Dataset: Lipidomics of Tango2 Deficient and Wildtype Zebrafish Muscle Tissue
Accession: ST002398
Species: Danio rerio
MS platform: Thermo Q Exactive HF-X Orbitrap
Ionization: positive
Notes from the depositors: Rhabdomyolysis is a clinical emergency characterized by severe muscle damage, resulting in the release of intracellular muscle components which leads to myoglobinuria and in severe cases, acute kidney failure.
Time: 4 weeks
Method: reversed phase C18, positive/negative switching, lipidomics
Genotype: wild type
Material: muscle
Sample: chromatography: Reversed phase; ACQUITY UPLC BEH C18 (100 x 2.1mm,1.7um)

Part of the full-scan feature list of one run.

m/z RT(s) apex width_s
1519.1646 664 3.5e7 6
733.6234 664 3.2e7 6
809.6252 664 3.1e7 6
838.5609 664 2.7e7 44
1575.2160 664 2.7e7 12
771.6419 664 1.6e7 9
835.6724 664 9.6e6 6
605.5141 664 6.7e6 7
1283.8219 664 5.4e6 5
767.5416 664 5.0e6 20
737.5110 664 4.1e6 11
1537.1935 665 2.3e7 9
836.5480 665 2.1e7 21
770.6073 665 1.7e7 16
868.6446 665 1.3e7 15
714.5429 665 5.4e6 15
788.5433 665 5.0e6 16
1351.3765 665 4.2e6 39
1424.3909 665 3.7e6 24
1206.3348 665 2.8e6 21
1520.2031 667 4.0e7 8
1553.1721 667 1.5e7 4
784.6235 667 1.1e7 9
1543.1410 667 6.2e6 7
804.5915 667 5.9e6 14
1662.2397 667 5.7e6 10
565.5197 667 4.5e6 16
820.5853 668 6.5e7 8
679.5664 668 2.9e7 8
829.6796 668 2.5e7 6
1495.1897 668 2.1e7 8
1568.1632 668 1.9e7 9
625.5199 668 1.4e7 11
1539.1209 668 1.0e7 7
1532.2053 668 9.5e6 6
264.2687 668 8.1e6 9
777.6478 668 5.8e6 5
1574.4295 668 3.1e6 16
1572.1330 669 5.4e7 5
1506.1874 669 2.3e7 7
